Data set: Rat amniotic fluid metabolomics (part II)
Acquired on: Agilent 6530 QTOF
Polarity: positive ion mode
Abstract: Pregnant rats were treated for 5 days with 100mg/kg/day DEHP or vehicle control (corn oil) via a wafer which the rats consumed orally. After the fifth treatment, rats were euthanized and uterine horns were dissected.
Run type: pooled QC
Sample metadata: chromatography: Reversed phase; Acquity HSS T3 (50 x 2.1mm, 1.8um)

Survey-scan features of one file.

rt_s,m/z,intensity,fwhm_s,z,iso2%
178,202.143,1.2e4,6,1,-
187,200.072,1.1e4,6,1,-
196,258.067,3.7e4,16,1,-
196,220.118,1.3e6,8,1,1
196,242.101,8.2e5,13,1,1
196,461.212,3.5e5,9,1,5
196,477.177,1.7e5,5,1,5
196,129.537,1.1e5,15,1,3
196,239.092,1.0e5,7,2,-
196,483.193,1.6e4,8,1,7
196,202.107,1.2e4,9,1,-
197,150.050,6.6e4,16,-,-
197,130.038,1.2e4,16,-,-
204,157.083,4.5e4,6,-,-
206,146.118,2.2e4,5,-,-
210,226.106,1.5e4,9,-,-
214,159.092,2.0e4,6,-,-
214,205.098,2.5e6,7,1,39
214,188.071,1.1e6,7,-,-
214,189.070,5.3e5,6,1,1
214,227.080,7.4e4,7,1,38
214,409.188,6.4e4,5,1,76
214,207.218,6.2e4,3,-,-
214,146.061,1.5e4,7,-,-
215,204.123,3.1e4,6,-,-
223,139.073,3.8e4,5,1,-
226,157.084,8.5e4,6,1,-
232,220.120,2.8e5,4,1,1
232,242.102,1.5e4,5,1,-
233,207.110,1.7e4,6,1,-
242,172.977,1.3e4,151,-,-
248,195.113,1.3e4,6,1,-
257,217.098,1.1e4,6,1,-
258,210.044,1.3e4,9,1,-
260,157.084,3.5e4,5,-,-
262,147.058,1.4e4,5,1,-
266,246.170,2.2e4,6,-,-
267,136.074,1.3e5,5,1,-
267,114.092,6.5e4,5,1,-
267,249.158,1.2e4,4,1,-
268,298.098,5.2e4,4,1,6
274,261.145,1.1e5,11,1,2
282,210.044,2.2e4,9,-,-
291,183.099,1.5e4,9,1,-
301,84.960,4.1e4,112,-,-
302,295.129,5.9e4,11,1,3
306,125.987,1.3e5,111,-,-
313,263.127,2.8e4,5,1,4
315,201.066,2.2e4,5,1,-
317,121.051,8.8e5,8,1,1
317,139.061,8.4e5,8,1,1
318,120.054,1.2e4,8,-,-
319,138.063,1.4e4,8,-,-
339,413.144,2.1e4,5,1,-
376,245.097,1.2e4,7,-,-
388,251.104,2.4e4,7,1,-
397,197.115,1.2e5,5,1,1
456,167.105,1.2e4,6,1,-
464,146.061,2.7e4,5,1,-
464,168.042,1.8e4,5,1,-
484,169.120,1.3e4,5,1,-
501,497.925,1.6e4,4,3,-
510,182.565,7.6e4,8,2,-
510,234.079,3.7e4,8,2,-
510,386.637,2.7e4,7,2,-
510,213.566,1.4e4,8,2,-
510,369.132,1.0e5,5,1,4
510,239.143,3.2e4,5,1,-
511,329.139,4.8e5,5,1,3
511,283.134,2.1e5,5,1,-
511,311.129,2.1e5,5,1,4
511,715.274,1.6e5,4,1,12
511,285.149,1.2e5,5,1,3
511,712.264,9.6e4,4,2,-
511,267.139,7.6e4,5,1,3
511,539.193,7.0e4,5,2,-
511,366.123,7.0e4,6,2,-
511,343.155,3.9e4,5,1,5
511,386.635,2.8e4,7,2,-
511,364.176,2.8e4,6,1,-
511,265.123,1.4e4,5,1,-
512,431.102,2.0e4,9,-,-
512,212.085,1.7e4,8,2,-
512,203.079,2.0e4,8,2,-
535,331.155,4.1e4,5,1,4
535,303.160,3.0e4,5,1,4
535,235.087,1.7e4,5,2,-
535,285.149,1.3e4,5,1,-
603,185.115,3.3e4,5,1,-
606,229.142,4.5e4,6,1,2
614,229.142,7.7e4,5,1,2
622,229.141,7.2e4,5,1,1
639,233.079,7.2e4,5,1,2
669,217.048,2.6e5,5,1,1
669,163.039,5.5e4,5,1,2
669,195.067,1.6e4,4,1,4
669,137.523,1.6e4,5,-,-
814,631.009,1.2e4,5,3,-
815,631.011,1.2e4,5,3,-
825,225.111,1.1e4,4,-,-
839,172.977,2.1e4,743,-,-
850,241.141,2.2e4,7,1,-
851,209.116,1.2e4,7,-,-
870,268.189,2.1e4,6,1,2
870,236.163,1.7e4,6,-,-
872,399.179,1.0e5,5,1,4
873,261.111,1.2e4,6,1,-
879,213.147,4.6e4,7,1,-
882,238.178,1.9e4,5,-,-
901,245.079,2.2e4,5,1,-
916,158.154,1.8e4,5,1,-
916,180.136,1.6e4,6,1,-
921,279.159,1.2e4,5,1,-
921,301.142,1.2e4,5,1,-
948,331.116,4.0e4,5,1,3
948,194.558,1.5e4,5,2,-
951,266.174,2.3e4,5,1,-
951,244.191,1.5e4,5,-,-
970,282.205,1.4e5,6,1,2
970,250.178,8.5e4,7,1,-
970,228.196,7.4e4,6,1,2
1016,141.959,3.4e4,712,-,-
1022,274.275,1.8e4,5,1,-
1039,333.168,2.9e4,5,1,-
1039,311.186,1.5e4,5,1,9
1040,398.241,1.2e4,5,1,5
1063,230.248,1.5e4,6,1,-
1079,239.162,7.1e4,5,1,2
1090,239.162,2.4e4,5,1,-
1091,337.106,5.8e5,5,1,3
1091,149.060,4.4e4,5,1,-
1092,197.552,1.4e4,5,2,-
1098,616.177,1.3e5,5,1,8
1103,238.112,1.3e4,5,-,-
1122,296.220,1.9e4,6,1,-
1126,220.168,1.1e4,5,-,-
1128,373.164,1.6e4,4,1,-
1131,191.179,1.4e4,5,1,-
1131,223.205,1.2e4,5,1,-
1132,249.182,3.6e4,6,1,-
1132,209.190,1.3e4,4,1,-
1132,311.153,1.2e4,4,1,-
1136,519.329,1.2e4,6,1,8
1147,249.183,4.3e4,5,1,5
1147,209.189,1.4e4,5,1,-
1147,191.179,1.4e4,5,1,-
1147,223.205,1.2e4,5,1,-
1147,311.154,1.4e4,5,1,-
1147,144.586,1.3e4,5,-,-
1156,158.998,1.5e4,560,-,-
1161,293.209,2.9e4,5,1,-
1163,331.189,1.9e4,5,1,6
1172,273.183,1.6e4,5,1,-
1173,445.333,4.5e4,5,1,6
1173,503.336,4.5e4,5,1,6
1173,565.306,1.8e4,5,1,9
1174,293.209,2.6e4,5,1,6
1177,331.189,3.8e4,5,1,-
1177,291.196,1.5e4,5,1,-
1180,337.235,3.2e4,5,1,6
1183,235.169,2.6e4,5,1,4
1191,337.236,3.6e4,5,1,5
1192,252.128,1.1e4,5,-,-
1193,481.354,3.6e5,5,1,6
1193,503.336,2.1e5,5,1,6
1193,983.680,1.1e5,4,1,22
1193,565.306,9.1e4,5,1,7
1193,606.332,4.5e4,6,1,11
1204,399.178,6.3e4,5,1,4
1204,377.197,1.5e4,5,1,-
1205,365.137,1.8e4,5,1,-
1205,249.185,1.4e4,5,1,-
1223,126.985,2.1e4,679,-,-
1230,365.137,1.2e5,8,1,4
1233,300.290,1.8e4,5,1,-
1234,355.226,1.4e4,5,-,-
1236,289.154,1.5e4,4,1,-
1241,301.142,2.1e5,4,1,2
1241,279.161,2.5e4,5,1,-
1244,289.155,1.6e4,4,1,-
1245,335.126,7.7e4,4,1,4
1250,301.142,2.6e5,4,1,2
1250,279.160,2.6e4,5,1,-
1250,205.086,1.4e4,5,1,-
1250,149.023,1.2e4,4,-,-
1267,293.208,1.9e4,6,1,15
1273,281.210,1.4e4,3,1,-
1275,372.347,1.5e4,4,1,5
1282,295.224,1.4e4,6,1,-
1283,269.209,6.7e4,4,1,-
1289,313.235,1.6e4,4,1,-
1289,293.209,1.2e4,5,1,-
1292,315.192,1.8e4,3,1,-
1294,468.309,6.4e4,4,1,5
1294,253.632,6.0e4,4,2,-
1294,490.291,3.5e4,4,1,-
1300,266.640,1.3e4,4,-,-
1303,309.205,2.1e6,4,1,2
1303,199.169,1.5e5,4,1,1
1303,111.117,1.2e5,4,1,-
1303,371.176,7.7e4,4,1,-
1303,595.420,7.0e4,3,1,9
1303,183.602,4.0e4,4,2,-
1303,256.086,3.6e4,4,1,-
1303,215.059,3.3e4,4,1,-
1303,306.197,2.8e4,3,2,-
1303,287.222,2.6e4,4,1,-
1303,304.249,2.0e4,4,-,-
1303,325.180,1.6e4,4,1,-
1303,204.115,1.6e4,4,2,-
1303,389.149,1.2e4,4,-,-
1303,69.070,2.5e4,4,1,-
1303,332.280,1.5e4,4,1,-
1304,369.384,3.1e4,4,1,-
1306,239.132,1.7e4,3,1,-
1306,280.159,4.0e4,3,-,-
1306,339.159,1.4e4,4,1,41
1306,290.639,1.4e4,4,1,-
1306,542.324,1.4e4,4,1,9
1307,400.379,3.7e4,4,1,4
1307,385.379,3.3e4,3,1,3
1307,518.324,2.1e4,4,1,8
1307,380.256,1.2e4,8,1,9
1307,278.639,2.1e4,4,2,-
1307,540.306,1.2e4,3,1,-
1310,494.325,1.1e5,8,1,5
1310,266.640,9.4e4,8,2,-
1310,516.307,6.8e4,4,1,-
1314,609.341,5.7e4,3,1,10
1317,520.341,6.4e4,3,1,5
1317,279.647,5.9e4,3,2,-
1317,542.322,4.1e4,4,1,-
1317,341.266,1.5e4,5,1,-
1319,544.341,1.6e5,3,1,6
1319,566.322,1.3e5,3,1,-
1319,291.648,1.3e5,3,2,-
1319,504.306,1.4e4,3,1,-
1319,482.325,1.4e4,3,1,-
1319,260.640,1.3e4,3,2,-
1319,300.634,1.2e4,3,2,-
1319,568.336,2.3e4,4,1,-
1319,303.647,1.5e4,3,2,-
1319,590.322,1.5e4,3,1,12
1320,385.293,1.5e5,5,1,4
1320,502.294,4.0e4,3,1,-
1320,270.624,2.7e4,3,2,-
1321,526.293,3.7e4,3,1,7
1321,282.624,2.9e4,3,-,-
1322,429.320,5.0e5,5,1,4
1322,223.146,2.6e4,5,2,-
1322,491.291,2.3e4,5,1,9
1322,407.337,2.2e4,5,1,-
1322,424.364,1.5e4,5,1,-
1322,305.245,1.8e4,22,-,-
1323,321.241,7.9e4,3,1,-
1323,281.247,1.7e4,3,1,-
1323,473.346,4.4e5,5,1,5
1323,245.159,4.1e4,4,2,-
1323,535.316,3.0e4,4,1,8
1323,468.390,2.7e4,5,1,-
1323,451.363,2.7e4,5,1,-
1324,267.173,2.2e4,5,2,-
1324,579.342,1.5e4,4,-,-
1324,495.390,1.3e4,5,1,-
1325,542.322,2.3e5,4,1,-
1325,517.373,2.2e5,5,1,5
1325,279.648,1.7e5,4,2,-
1325,104.107,3.1e4,5,1,-
1325,512.416,2.0e4,5,1,-
1325,288.635,1.6e4,4,-,-
1325,520.342,4.6e5,3,1,5
1325,291.648,3.3e5,4,2,-
1325,551.314,9.5e4,3,2,-
1325,300.634,3.1e4,4,2,-
1325,539.314,2.4e4,5,2,-
1325,822.979,2.2e4,3,2,-
1325,628.294,1.9e4,4,1,12
1325,560.300,1.4e4,3,-,-
1326,544.342,1.1e6,3,1,6
1326,566.324,4.5e5,5,1,-
1326,568.339,1.4e5,4,1,6
1326,563.315,1.2e5,3,2,-
1326,561.399,8.9e4,5,1,-
1326,303.648,3.9e4,4,2,-
1326,575.313,2.8e4,3,2,-
1326,834.979,2.2e4,3,2,-
1326,572.300,1.7e4,3,2,-
1326,301.633,1.5e4,4,2,-
1326,574.303,1.1e4,3,2,-
1326,590.323,4.6e4,4,1,-
1326,478.295,2.1e4,4,1,-
1326,813.958,1.2e4,2,2,-
1327,502.295,1.6e5,3,1,6
1327,526.295,1.4e5,4,1,7
1327,548.279,3.5e4,3,1,-
1327,524.277,3.5e4,3,1,-
1327,554.291,3.3e4,3,2,-
1327,605.424,2.8e4,5,1,10
1327,542.792,2.8e4,3,1,-
1327,282.625,4.9e4,3,2,-
1327,270.625,4.7e4,3,2,-
1327,530.293,1.6e4,3,2,-
1328,496.342,1.9e5,3,1,5
1328,309.239,1.3e4,3,1,-
1328,518.325,1.8e5,2,1,-
1328,267.648,9.4e4,3,2,-
1329,463.303,1.2e4,3,1,-
1330,323.255,3.4e4,6,1,-
1330,285.290,1.5e4,3,1,-
1330,507.330,1.2e4,4,-,-
1331,385.157,1.3e4,3,-,-
1331,551.354,1.2e4,4,1,-
1332,309.234,1.3e4,4,-,-
1332,357.240,1.2e4,5,-,-
1333,305.245,2.6e4,7,1,-
1335,309.624,1.5e4,5,2,-
1335,297.149,2.8e4,4,2,-
1335,277.633,1.6e4,4,2,-
1335,356.527,1.6e4,4,3,-
1335,269.645,1.3e4,4,2,-
1336,496.341,1.2e6,3,1,5
1336,518.323,7.3e5,4,1,5
1336,267.648,5.5e5,4,2,-
1336,515.314,2.4e5,3,2,-
1336,762.978,5.2e4,3,2,-
1336,991.673,4.5e4,3,1,19
1336,580.294,3.7e4,4,1,10
1336,276.634,3.5e4,4,2,-
1336,104.107,3.5e4,4,1,-
1336,524.302,3.4e4,3,2,-
1336,526.303,2.8e4,3,2,-
1336,534.295,1.6e4,4,-,-
1336,765.983,1.5e4,3,2,-
1336,298.146,1.3e4,5,2,-
1336,454.294,3.5e4,3,1,6
1336,528.317,2.0e4,3,2,-
1336,494.289,1.8e4,3,2,-
1337,522.355,5.2e4,3,-,-
1337,544.336,4.2e4,4,1,-
1337,246.624,1.9e4,3,2,-
1337,280.656,2.9e4,3,2,-
1337,297.240,1.8e4,3,1,-
1338,568.337,3.6e4,3,1,-
1338,546.355,3.2e4,4,1,-
1339,341.266,2.1e4,3,1,-
1339,351.252,1.3e4,5,1,-
1339,321.241,1.7e4,5,1,-
1339,357.241,1.3e4,3,1,-
1340,376.320,8.7e4,3,1,3
1340,385.293,2.4e4,3,1,-
1340,336.325,1.4e4,3,-,-
1340,309.239,2.1e4,3,1,-
1340,304.655,1.9e4,3,2,-
1340,570.354,1.4e4,4,1,-
1341,528.311,1.7e4,3,1,-
1341,283.632,1.4e4,3,-,-
1341,335.256,1.2e4,7,-,-
1341,374.304,7.7e4,3,1,-
1341,429.319,2.5e4,3,1,-
1342,473.345,2.0e4,3,1,-
1342,352.320,1.2e4,3,1,-
1342,568.337,5.2e4,3,1,-
1342,292.655,3.7e4,3,2,-
1343,546.351,6.4e4,3,1,-
1343,606.307,2.0e4,4,1,11
1343,517.370,1.6e4,3,-,-
1343,553.326,1.3e4,3,2,-
1343,544.338,5.2e5,3,1,-
1343,522.356,4.3e5,3,1,5
1343,280.656,2.8e5,4,2,-
1343,541.327,5.2e4,3,2,-
1343,480.308,3.8e4,3,1,-
1343,289.642,3.1e4,3,2,-
1343,104.107,1.8e4,4,-,-
1343,561.393,1.6e4,3,-,-
1343,520.305,1.4e4,2,2,-
1343,290.639,1.3e4,3,1,-
1343,605.422,1.2e4,4,-,-
1344,259.632,2.5e4,3,2,-
1345,302.246,2.4e4,4,-,-
1347,308.191,1.1e5,3,-,-
1347,367.191,8.1e4,3,1,39
1347,267.164,7.5e4,3,1,-
1347,309.200,2.2e4,2,-,-
1347,495.373,1.9e4,3,-,-
1347,313.171,1.7e4,3,1,-
1347,154.599,1.7e4,4,-,-
1347,326.167,1.7e4,3,-,-
1347,594.354,1.8e4,3,1,-
1348,401.267,9.3e4,3,1,5
1348,305.664,2.1e4,3,2,-
1348,438.299,1.5e4,3,-,-
1348,572.373,1.5e4,3,1,8
1348,530.325,1.5e4,3,-,-
1348,284.640,1.4e4,3,2,-
1348,377.268,6.7e4,3,1,-
1349,256.264,2.7e4,3,1,-
1349,278.246,2.0e4,3,-,-
1350,351.252,4.7e4,6,1,-
1351,260.658,1.4e4,3,2,-
